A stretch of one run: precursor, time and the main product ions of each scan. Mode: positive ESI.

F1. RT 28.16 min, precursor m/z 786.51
267.27 (10), 283.36 (12), 306.32 (15), 321.36 (15), 455.11 (14), 475.45 (18), 491.49 (33), 505.54 (22), 514.60 (12), 515.13 (29), 523.25 (11), 529.36 (11), 531.29 (100), 563.34 (10), 577.25 (11), 582.20 (12), 607.88 (10), 608.46 (16), 613.40 (68), 635.07 (10), 650.70 (35), 651.52 (12), 667.43 (12), 668.53 (21), 671.10 (11), 671.61 (12), 681.40 (14), 699.25 (11), 704.99 (19), 715.65 (14), 718.63 (21), 727.51 (10), 742.47 (18), 751.23 (10), 759.33 (13), 769.42 (13)

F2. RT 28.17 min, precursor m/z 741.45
331.24 (3), 338.20 (2), 489.20 (71), 490.10 (2), 491.28 (100), 493.24 (38), 513.34 (3), 551.43 (3), 579.30 (4), 597.43 (3), 605.61 (4), 627.47 (3), 673.32 (3), 681.32 (3), 683.43 (4), 705.96 (4), 723.64 (4)

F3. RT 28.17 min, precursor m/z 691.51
227.16 (7), 313.08 (9), 319.27 (48), 320.39 (6), 337.42 (6), 338.74 (36), 339.33 (26), 375.29 (33), 377.59 (8), 393.02 (7), 395.33 (76), 409.26 (7), 413.24 (7), 503.23 (7), 531.39 (23), 535.44 (13), 547.29 (14), 548.15 (10), 549.48 (8), 558.40 (10), 561.40 (7), 563.30 (14), 564.23 (16), 571.48 (7), 575.90 (8), 603.76 (7), 614.94 (15), 627.18 (8), 631.28 (100), 645.90 (13), 655.14 (16), 656.04 (10), 672.42 (9), 673.31 (61), 674.11 (6), 691.47 (75)

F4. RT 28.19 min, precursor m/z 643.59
284.48 (21), 290.30 (22), 305.07 (21), 335.37 (44), 373.41 (35), 376.99 (23), 401.15 (28), 403.34 (22), 444.03 (29), 447.62 (73), 459.07 (25), 461.26 (43), 474.91 (23), 477.01 (17), 482.81 (19), 485.22 (19), 493.41 (17), 503.30 (20), 511.37 (35), 521.08 (19), 531.42 (21), 539.01 (23), 541.07 (24), 545.42 (31), 557.24 (23), 559.38 (25), 561.33 (46), 574.97 (24), 587.48 (20), 597.16 (25), 599.53 (41), 606.66 (17), 607.40 (22), 625.46 (100), 626.18 (89), 643.59 (60)

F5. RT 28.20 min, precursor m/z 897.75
319.30 (37), 320.25 (2), 321.28 (12), 322.23 (3), 521.06 (4), 523.08 (2), 557.74 (3), 577.51 (5), 599.59 (9), 603.32 (2), 610.31 (4), 613.47 (51), 614.73 (13), 615.52 (60), 616.36 (7), 624.73 (7), 627.08 (4), 639.74 (6), 640.66 (7), 641.47 (100), 642.58 (21), 655.71 (2), 694.95 (6), 720.58 (3), 762.04 (3), 762.56 (3), 769.94 (2), 773.95 (3), 780.74 (4), 838.59 (4), 840.27 (9), 852.77 (5), 854.27 (4), 880.16 (7), 880.72 (7), 881.54 (2)

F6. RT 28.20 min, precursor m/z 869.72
319.30 (82), 400.27 (15), 461.32 (14), 466.99 (8), 529.08 (13), 557.24 (9), 575.32 (14), 587.36 (9), 593.49 (18), 598.51 (10), 613.41 (59), 614.45 (100), 615.40 (62), 617.22 (12), 643.39 (15), 666.89 (17), 681.45 (7), 686.95 (36), 689.19 (20), 695.49 (6), 708.19 (7), 710.33 (21), 733.45 (9), 734.33 (32), 734.86 (10), 745.53 (7), 773.55 (6), 787.34 (15), 797.25 (14), 807.03 (9), 811.51 (96), 812.05 (18), 814.58 (16), 827.20 (35), 828.42 (7), 853.52 (12)

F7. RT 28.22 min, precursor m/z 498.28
263.19 (3), 312.68 (2), 320.14 (4), 338.24 (3), 356.55 (3), 362.92 (2), 376.39 (2), 382.84 (3), 384.17 (2), 416.34 (2), 427.21 (3), 428.66 (2), 430.19 (4), 430.88 (2), 440.42 (3), 453.18 (100), 455.99 (3), 470.29 (4), 479.41 (3), 480.39 (5), 481.36 (8), 498.57 (16)

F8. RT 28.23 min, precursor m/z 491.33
207.05 (14), 212.96 (14), 237.14 (17), 238.01 (12), 247.32 (14), 293.16 (76), 294.15 (67), 295.25 (48), 311.42 (12), 317.36 (14), 321.32 (16), 329.03 (20), 332.19 (21), 349.82 (20), 351.30 (29), 356.74 (27), 363.02 (12), 379.08 (17), 394.40 (15), 408.94 (34), 410.47 (18), 411.38 (19), 424.92 (57), 433.35 (74), 435.14 (16), 437.32 (43), 443.20 (19), 449.44 (100), 451.70 (26), 452.38 (26), 463.13 (42), 465.33 (99), 472.59 (18), 474.98 (62), 475.63 (25), 476.23 (33)

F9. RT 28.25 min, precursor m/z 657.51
291.66 (3), 319.23 (100), 324.04 (4), 337.46 (4), 339.35 (4), 359.15 (9), 373.20 (9), 375.27 (42), 418.24 (4), 426.35 (3), 437.53 (3), 441.11 (6), 460.14 (3), 490.37 (4), 507.34 (4), 520.65 (10), 541.07 (8), 543.33 (5), 548.20 (6), 588.57 (8), 595.45 (3), 597.52 (6), 599.24 (5), 610.53 (3), 613.36 (17), 614.34 (6), 615.96 (6), 619.43 (5), 621.34 (3), 622.25 (5), 627.48 (3), 639.29 (44), 640.10 (5), 640.68 (10), 657.16 (31), 657.71 (15)

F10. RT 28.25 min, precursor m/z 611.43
259.08 (16), 283.15 (15), 284.35 (6), 295.28 (2), 311.26 (3), 339.27 (4), 356.18 (3), 357.14 (100), 435.31 (2), 481.25 (2), 491.35 (3), 530.41 (5), 535.26 (3), 549.70 (3), 551.34 (8), 565.37 (3), 592.58 (2), 593.37 (7), 601.73 (3), 611.24 (6)

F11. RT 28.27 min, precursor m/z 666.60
279.99 (9), 309.24 (17), 319.34 (9), 331.09 (18), 343.21 (9), 353.34 (9), 411.18 (10), 413.22 (9), 419.26 (13), 453.20 (26), 459.33 (8), 460.42 (11), 495.40 (9), 504.00 (14), 506.05 (9), 514.69 (8), 529.76 (19), 530.99 (28), 546.55 (11), 547.46 (35), 562.56 (9), 580.49 (10), 584.59 (9), 606.40 (55), 607.39 (100), 607.99 (9), 614.45 (11), 617.55 (22), 620.12 (11), 621.61 (11), 623.58 (12), 630.33 (12), 631.18 (16), 643.15 (13), 649.28 (15), 666.25 (14)

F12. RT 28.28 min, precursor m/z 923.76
319.20 (3), 573.47 (1), 625.24 (1), 639.49 (3), 640.54 (5), 641.48 (4), 786.85 (1), 787.66 (1), 792.31 (1), 803.36 (5), 841.55 (1), 863.45 (16), 903.91 (1), 905.37 (1), 923.62 (100)

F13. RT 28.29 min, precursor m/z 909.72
319.08 (14), 456.24 (5), 459.48 (14), 496.27 (6), 497.18 (6), 553.57 (9), 570.58 (5), 612.66 (15), 613.36 (52), 614.48 (62), 615.40 (31), 622.86 (4), 625.66 (8), 626.65 (6), 628.58 (20), 629.39 (10), 653.46 (14), 654.38 (35), 655.49 (100), 721.11 (4), 755.54 (5), 774.87 (17), 783.28 (9), 791.69 (7), 794.98 (6), 807.34 (4), 822.30 (8), 825.55 (10), 842.70 (4), 851.34 (10), 862.54 (12), 865.73 (5), 867.40 (6), 872.52 (7), 892.93 (9), 893.47 (13)

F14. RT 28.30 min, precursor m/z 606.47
183.20 (16), 233.01 (25), 235.06 (17), 236.91 (22), 271.31 (14), 295.39 (22), 299.19 (100), 317.01 (83), 354.58 (22), 381.26 (17), 442.32 (18), 460.14 (14), 466.41 (20), 483.42 (26), 484.17 (16), 487.77 (27), 488.54 (22), 493.39 (14), 524.44 (30), 533.16 (16), 535.22 (17), 546.22 (16), 546.89 (18), 547.49 (42), 553.73 (36), 561.30 (45), 562.47 (25), 571.24 (23), 575.28 (27), 576.88 (26), 578.33 (31), 579.27 (39), 588.11 (26), 588.89 (23), 591.37 (23), 606.42 (79)

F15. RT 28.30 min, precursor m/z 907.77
374.32 (1), 404.94 (2), 431.89 (1), 454.49 (1), 465.49 (3), 562.46 (1), 603.63 (1), 605.34 (1), 607.34 (3), 611.35 (1), 619.34 (1), 625.58 (5), 631.49 (2), 632.54 (3), 633.34 (4), 634.68 (2), 667.48 (1), 676.56 (1), 679.79 (2), 733.57 (1), 748.14 (3), 770.59 (4), 771.50 (1), 781.06 (1), 787.51 (8), 791.31 (2), 824.75 (1), 838.93 (2), 847.51 (47), 848.45 (2), 853.30 (1), 889.97 (2), 907.69 (100)

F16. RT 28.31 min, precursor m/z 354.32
295.25 (6), 296.31 (7), 312.64 (3), 313.16 (63), 314.19 (100), 331.06 (22), 332.08 (28), 337.24 (5), 338.24 (3), 354.16 (4)

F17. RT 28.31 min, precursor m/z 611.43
198.82 (4), 259.15 (30), 260.23 (7), 284.23 (9), 329.25 (4), 333.89 (12), 357.18 (100), 358.25 (47), 373.31 (8), 375.29 (6), 377.89 (4), 385.17 (5), 396.86 (11), 409.25 (4), 413.28 (4), 434.20 (5), 439.32 (4), 445.34 (6), 449.26 (8), 453.39 (7), 476.01 (5), 492.54 (5), 506.23 (4), 510.42 (4), 544.39 (16), 552.21 (4), 553.18 (4), 555.46 (4), 557.28 (5), 565.73 (5), 570.52 (7), 576.28 (5), 584.87 (7), 593.57 (4), 594.44 (4), 595.38 (11)

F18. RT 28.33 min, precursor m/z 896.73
319.15 (6), 383.17 (1), 613.49 (13), 615.50 (1), 639.38 (26), 640.20 (1), 666.65 (1), 713.23 (1), 718.76 (1), 828.57 (1), 836.24 (2), 866.13 (1), 878.44 (2), 896.64 (100)

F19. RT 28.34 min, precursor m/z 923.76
319.21 (32), 321.30 (17), 355.09 (4), 372.99 (5), 385.13 (2), 440.14 (5), 444.98 (4), 584.31 (7), 611.45 (3), 624.40 (4), 625.56 (10), 627.45 (2), 639.38 (59), 640.35 (19), 641.43 (100), 653.45 (9), 667.32 (9), 712.23 (3), 720.73 (4), 744.47 (5), 750.60 (4), 752.06 (3), 766.17 (5), 771.52 (4), 778.53 (4), 788.50 (10), 796.41 (4), 856.00 (8), 856.86 (6), 864.44 (20), 888.70 (3), 894.19 (3), 903.98 (3), 905.80 (2), 906.54 (12), 924.05 (20)

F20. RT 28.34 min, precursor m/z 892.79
289.04 (11), 421.26 (22), 427.35 (40), 433.19 (11), 482.37 (12), 577.70 (13), 591.71 (9), 593.28 (29), 607.29 (21), 612.42 (21), 688.53 (37), 708.36 (24), 722.69 (46), 756.47 (33), 763.36 (10), 776.80 (50), 810.67 (13), 812.34 (18), 814.81 (36), 832.62 (100), 833.83 (52), 848.83 (26), 849.72 (28), 851.62 (12), 862.49 (37), 874.63 (12), 875.60 (30)

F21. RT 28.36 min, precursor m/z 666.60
309.32 (6), 327.27 (16), 331.18 (7), 341.17 (7), 351.42 (7), 357.50 (6), 384.07 (5), 391.01 (5), 394.77 (21), 403.14 (8), 417.45 (14), 423.48 (6), 463.51 (6), 489.42 (5), 499.54 (17), 508.67 (5), 530.74 (14), 531.95 (8), 534.36 (5), 547.38 (23), 569.19 (5), 582.52 (7), 586.22 (5), 591.89 (11), 599.75 (19), 607.29 (100), 608.26 (17), 609.32 (7), 611.52 (13), 621.18 (12), 623.35 (18), 631.52 (29), 648.98 (6), 649.67 (34), 650.44 (16), 666.47 (10)

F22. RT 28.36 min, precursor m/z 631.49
312.26 (4), 319.15 (100), 343.24 (11), 375.25 (30), 382.51 (5), 389.23 (5), 413.31 (4), 420.85 (4), 425.05 (4), 427.29 (4), 433.66 (5), 453.27 (9), 459.53 (4), 462.44 (3), 463.05 (8), 464.12 (7), 469.43 (7), 472.45 (7), 494.58 (4), 495.38 (4), 495.88 (5), 504.84 (12), 514.62 (4), 531.25 (5), 562.70 (7), 571.43 (12), 573.53 (4), 578.30 (5), 586.06 (8), 587.32 (5), 590.60 (4), 603.24 (8), 613.04 (17), 613.64 (4), 614.32 (5), 631.59 (64)

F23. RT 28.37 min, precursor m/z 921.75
319.42 (4), 345.34 (1), 453.56 (2), 511.20 (1), 523.46 (1), 538.23 (1), 577.90 (1), 615.50 (1), 623.25 (1), 632.67 (1), 637.62 (1), 639.46 (3), 665.88 (1), 675.06 (1), 682.56 (1), 689.22 (1), 698.34 (1), 776.28 (1), 785.55 (1), 801.56 (2), 805.41 (1), 838.30 (1), 846.76 (1), 847.97 (1), 861.49 (21), 862.02 (1), 874.20 (1), 903.65 (1), 921.67 (100)

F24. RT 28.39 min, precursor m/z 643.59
235.34 (15), 246.31 (14), 275.18 (15), 319.14 (14), 326.23 (12), 345.89 (13), 368.17 (14), 401.24 (8), 431.36 (21), 440.40 (47), 448.12 (8), 450.13 (21), 463.45 (8), 472.98 (16), 477.48 (9), 478.18 (10), 482.64 (11), 490.55 (19), 497.31 (29), 500.56 (13), 507.07 (11), 513.49 (18), 516.08 (14), 554.96 (31), 563.31 (11), 567.21 (46), 583.76 (11), 597.07 (17), 599.55 (15), 602.43 (9), 609.34 (38), 613.07 (23), 616.26 (11), 617.15 (8), 626.17 (100), 627.12 (77)

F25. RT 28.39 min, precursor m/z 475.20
136.14 (1), 223.15 (1), 244.94 (1), 260.04 (2), 273.20 (1), 296.11 (2), 297.22 (1), 339.02 (1), 346.90 (1), 362.23 (1), 363.50 (1), 365.37 (3), 367.98 (1), 392.56 (2), 394.12 (1), 400.26 (1), 406.67 (1), 413.34 (2), 414.20 (13), 415.25 (6), 416.41 (1), 417.32 (1), 428.37 (2), 429.04 (2), 430.35 (1), 431.33 (1), 432.22 (21), 433.04 (5), 433.55 (2), 439.01 (2), 446.08 (1), 447.28 (3), 456.41 (8), 457.35 (13), 458.37 (1), 475.25 (100)

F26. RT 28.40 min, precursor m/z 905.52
469.18 (6), 508.69 (2), 603.55 (7), 604.43 (9), 605.51 (9), 631.33 (78), 677.33 (13), 743.39 (5), 749.10 (2), 844.68 (5), 845.44 (8), 886.74 (2), 887.33 (5), 887.89 (5), 905.41 (100)

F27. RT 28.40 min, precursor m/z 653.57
200.96 (4), 215.29 (9), 299.18 (5), 318.90 (4), 355.42 (4), 357.14 (5), 359.39 (5), 369.33 (10), 383.30 (15), 389.39 (6), 417.33 (5), 439.05 (5), 473.29 (5), 475.28 (9), 476.42 (8), 505.39 (4), 508.16 (4), 514.84 (6), 516.48 (9), 517.06 (9), 541.23 (8), 579.63 (6), 583.38 (5), 593.27 (35), 597.43 (4), 600.85 (5), 606.92 (7), 607.43 (6), 609.17 (4), 618.48 (6), 621.39 (7), 625.27 (5), 627.17 (6), 635.27 (25), 636.08 (20), 653.54 (100)

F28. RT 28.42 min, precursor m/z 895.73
300.95 (1), 319.19 (1), 604.04 (1), 613.65 (1), 638.71 (1), 639.49 (1), 758.90 (1), 775.48 (1), 834.48 (1), 835.48 (10), 849.20 (1), 859.51 (1), 878.57 (1), 895.63 (100)

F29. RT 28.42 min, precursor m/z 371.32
110.91 (7), 129.03 (65), 146.94 (46), 187.01 (2), 203.02 (3), 218.20 (3), 220.31 (9), 221.07 (2), 234.65 (3), 235.23 (2), 240.83 (31), 254.75 (7), 258.99 (100), 265.21 (8), 273.14 (3), 279.24 (5), 283.23 (2), 289.09 (3), 290.01 (6), 302.65 (5), 303.48 (7), 309.23 (12), 311.03 (2), 313.26 (2), 325.31 (3), 325.82 (4), 329.14 (7), 330.29 (2), 343.38 (4), 353.30 (6), 354.38 (7), 355.52 (2), 369.15 (3), 371.30 (34)

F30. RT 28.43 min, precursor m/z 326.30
108.90 (1), 151.11 (2), 152.94 (3), 170.89 (2), 203.03 (1), 208.91 (1), 213.98 (1), 214.98 (11), 227.15 (2), 228.10 (5), 228.92 (2), 230.13 (1), 232.86 (4), 242.38 (2), 244.05 (1), 251.16 (2), 254.24 (1), 268.08 (1), 268.80 (2), 269.33 (1), 271.15 (1), 280.04 (1), 284.14 (2), 285.01 (4), 290.99 (2), 296.05 (1), 297.71 (2), 308.00 (3), 309.18 (4), 310.26 (1), 326.30 (100)

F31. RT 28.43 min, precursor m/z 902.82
357.25 (4), 475.52 (5), 602.77 (8), 603.58 (100), 617.74 (4), 631.28 (6), 646.21 (3), 685.62 (3), 706.74 (10), 765.00 (14), 765.70 (3), 766.53 (7), 771.97 (8), 782.34 (5), 802.28 (4), 838.26 (3), 840.77 (6), 842.14 (14), 842.85 (4), 855.51 (7), 866.44 (6), 869.32 (6), 870.61 (3), 884.91 (5), 885.51 (8)

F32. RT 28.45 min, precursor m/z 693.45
211.03 (4), 227.25 (11), 302.30 (3), 319.35 (4), 381.52 (3), 435.32 (3), 437.19 (33), 483.23 (5), 488.69 (6), 491.31 (5), 491.88 (8), 493.46 (4), 502.30 (3), 504.17 (3), 505.33 (100), 506.42 (3), 519.36 (3), 523.57 (3), 532.82 (8), 546.95 (3), 549.26 (3), 556.58 (13), 573.47 (11), 587.10 (3), 615.57 (5), 624.62 (29), 625.40 (9), 633.49 (49), 635.03 (7), 639.31 (5), 646.95 (3), 647.52 (7), 649.00 (6), 665.65 (6), 673.83 (5), 675.41 (12)

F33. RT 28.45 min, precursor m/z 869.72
319.22 (47), 359.05 (2), 386.96 (2), 466.41 (8), 475.41 (3), 487.45 (5), 502.42 (6), 510.50 (7), 551.43 (6), 557.80 (5), 570.36 (2), 585.35 (4), 613.45 (100), 614.41 (11), 622.09 (4), 639.52 (4), 688.56 (7), 711.36 (2), 713.92 (3), 718.88 (4), 728.62 (3), 734.48 (16), 739.71 (2), 756.45 (4), 786.52 (5), 802.42 (13), 809.69 (5), 810.48 (15), 816.90 (2), 825.46 (2), 852.61 (12), 869.62 (15)

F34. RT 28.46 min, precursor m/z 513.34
217.03 (21), 219.02 (13), 253.27 (14), 254.86 (27), 279.17 (10), 323.34 (13), 332.39 (16), 335.04 (32), 341.42 (11), 343.47 (10), 351.56 (14), 357.46 (15), 363.20 (22), 369.76 (14), 375.12 (11), 394.60 (16), 397.22 (12), 403.44 (16), 415.14 (27), 431.16 (35), 431.88 (11), 441.19 (21), 443.24 (20), 453.11 (35), 455.30 (26), 457.40 (16), 467.16 (16), 469.46 (41), 477.05 (14), 478.40 (12), 479.10 (16), 485.13 (19), 494.26 (24), 495.27 (100), 496.29 (13), 513.48 (87)

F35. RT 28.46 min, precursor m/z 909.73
304.24 (2), 331.33 (1), 511.27 (2), 549.65 (1), 562.41 (1), 577.41 (2), 603.18 (1), 604.40 (2), 611.51 (1), 613.29 (7), 613.81 (2), 614.50 (1), 621.46 (2), 625.67 (1), 626.51 (7), 627.39 (1), 628.42 (2), 629.88 (1), 653.56 (10), 655.74 (1), 669.55 (1), 710.30 (1), 769.44 (1), 772.77 (2), 773.69 (2), 789.38 (2), 807.48 (1), 825.57 (1), 831.35 (2), 848.55 (1), 849.45 (13), 851.49 (1), 863.77 (2), 865.66 (3), 891.39 (1), 909.63 (100)

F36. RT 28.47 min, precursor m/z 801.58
277.47 (6), 305.10 (4), 319.25 (14), 333.37 (3), 430.93 (6), 433.49 (7), 447.51 (8), 463.18 (3), 489.53 (6), 501.11 (8), 505.45 (27), 519.41 (5), 520.18 (6), 525.41 (3), 531.48 (4), 543.41 (5), 545.35 (73), 558.99 (6), 577.11 (3), 613.41 (53), 615.68 (8), 632.62 (8), 633.29 (4), 634.08 (6), 656.20 (3), 681.85 (5), 685.61 (13), 687.16 (3), 713.29 (9), 719.51 (5), 742.95 (4), 746.19 (10), 765.11 (6), 771.42 (8), 783.40 (20), 801.45 (100)

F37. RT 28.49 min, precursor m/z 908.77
404.12 (3), 406.45 (1), 507.20 (2), 526.56 (2), 537.40 (4), 554.66 (2), 556.95 (1), 580.32 (2), 588.57 (2), 603.64 (8), 604.58 (4), 611.31 (2), 625.42 (51), 626.40 (8), 627.83 (2), 634.61 (3), 640.70 (2), 651.10 (4), 651.65 (2), 652.67 (4), 653.59 (1), 680.43 (1), 722.50 (3), 770.50 (2), 771.71 (5), 778.58 (4), 788.52 (8), 808.29 (3), 822.59 (3), 844.11 (2), 847.60 (6), 848.43 (37), 872.17 (2), 872.73 (2), 880.51 (2), 908.70 (100)

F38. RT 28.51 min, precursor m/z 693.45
227.04 (10), 228.15 (4), 249.20 (4), 309.23 (5), 329.43 (4), 374.15 (5), 397.52 (4), 436.88 (8), 437.38 (24), 438.16 (38), 467.01 (4), 477.33 (6), 500.22 (6), 505.35 (12), 506.36 (100), 520.54 (7), 527.45 (8), 557.58 (12), 559.14 (5), 567.68 (10), 577.19 (4), 602.85 (8), 611.86 (4), 612.36 (4), 615.64 (4), 633.48 (7), 634.33 (49), 634.92 (4), 635.45 (11), 648.35 (12), 649.66 (6), 656.10 (5), 663.15 (5), 666.32 (4), 676.34 (30), 677.45 (17)

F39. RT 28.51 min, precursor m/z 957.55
493.38 (7), 543.32 (2), 655.30 (100), 679.35 (3), 705.31 (39), 795.40 (12)

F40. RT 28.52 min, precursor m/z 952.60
284.91 (1), 597.12 (1), 601.74 (1), 613.41 (2), 635.82 (1), 636.53 (1), 639.56 (3), 640.34 (1), 641.54 (1), 651.49 (1), 653.38 (1), 654.73 (4), 655.48 (8), 655.98 (2), 666.60 (1), 667.74 (1), 669.63 (2), 682.60 (1), 695.37 (3), 697.70 (1), 748.89 (1), 803.47 (1), 816.57 (1), 826.45 (1), 831.31 (4), 832.02 (3), 890.64 (1), 891.42 (28), 905.61 (1), 915.04 (2), 915.72 (1), 933.07 (1), 934.75 (1), 935.42 (1), 935.92 (3), 952.42 (100)

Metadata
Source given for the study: sea water
MS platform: TSQ Vantage (Thermo Scientific)
Setting: coastal bay, surface water
Material: surface seawater
Method: reverse phase LC, TSQ Vantage SRM, ESI
Data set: MetaboLights MTBLS293 - GNPS Metabolites from surface seawater collected in Narragansett Bay
